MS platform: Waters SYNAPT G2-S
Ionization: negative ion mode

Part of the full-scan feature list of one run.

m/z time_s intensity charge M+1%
194.046 270 9.7e2 - -
185.118 270 8.9e2 - -
283.117 270 7.0e2 - -
230.139 270 6.5e2 - -
150.056 270 6.0e2 - -
361.184 270 4.5e2 - -
656.291 270 3.9e2 - -
425.141 270 3.9e2 - -
323.076 270 3.1e2 - -
271.116 270 2.7e2 - -
417.207 270 2.4e2 - -
241.143 271 7.0e2 - -
387.199 271 4.9e2 - -
299.185 271 3.5e2 - -
529.059 271 2.8e2 - -
269.138 272 2.2e3 - -
273.170 272 9.9e2 - -
207.011 272 7.8e2 - -
556.108 272 5.1e2 - -
237.124 272 4.4e2 - -
418.206 272 4.4e2 - -
231.122 272 4.1e2 - -
405.174 272 2.8e2 - -
243.123 273 2.2e3 1 15
427.193 273 5.4e2 - -
567.072 273 5.4e2 - -
419.030 273 5.0e2 - -
410.082 273 4.7e2 - -
206.155 273 4.4e2 - -
183.102 273 2.4e2 - -
212.002 274 2.2e3 - -
473.068 274 2.1e3 - -
368.078 274 1.8e3 - -
387.163 274 1.7e3 1 28
155.107 274 1.5e3 - -
380.172 274 1.4e3 1 22
404.075 274 1.1e3 - -
679.243 274 1.1e3 - -
398.109 274 1.1e3 - -
199.097 274 1.1e3 - -
201.112 274 6.0e2 - -
175.024 274 5.8e2 - -
508.050 274 5.6e2 - -
297.038 274 5.5e2 - -
155.017 274 3.0e2 - -
524.019 274 2.7e2 - -
477.253 275 3.0e3 - -
234.973 275 1.0e3 - -
327.137 275 8.2e2 - -
551.266 275 8.0e2 - -
403.156 275 7.1e2 - -
455.272 275 6.7e2 - -
357.117 275 4.7e2 - -
433.110 275 4.7e2 - -
246.016 275 3.0e2 - -
543.039 275 2.3e2 - -
383.168 277 3.0e3 1 19
505.095 277 1.8e3 - -
164.071 277 8.1e2 - -
329.065 277 7.8e2 - -
431.188 277 7.7e2 - -
267.123 277 6.8e2 - -
335.012 277 4.7e2 - -
319.137 277 4.5e2 - -
171.103 277 3.8e2 - -
403.159 277 3.3e2 - -
358.132 277 2.4e2 - -
147.044 277 2.2e2 - -
435.221 278 2.2e3 - -
254.100 278 2.0e3 1 16
286.038 278 1.5e3 - -
515.160 278 1.3e3 - -
316.068 278 1.2e3 - -
457.183 278 1.1e3 - -
336.989 278 7.7e2 1 38
419.991 278 6.8e2 - -
426.144 278 6.7e2 - -
322.034 278 6.6e2 - -
395.162 279 1.8e3 - -
295.128 279 1.2e3 - -
368.031 279 7.0e2 - -
429.210 279 4.4e2 - -
358.840 279 2.9e2 - -
254.139 280 3.6e3 1 13
109.029 280 3.1e3 1 10
135.009 280 1.7e3 - -
461.200 280 1.1e3 - -
259.994 280 5.6e2 - -
390.013 280 2.9e2 - -
265.107 280 2.4e2 - -
285.170 281 4.7e2 - -
433.205 281 4.1e2 - -
255.123 281 3.8e2 - -
286.169 281 3.1e2 - -
405.211 281 3.0e2 - -
419.096 282 1.1e3 - -
508.217 282 6.7e2 1 44
263.128 283 2.8e3 - -
563.170 283 8.3e2 - -
174.956 283 8.3e2 - -
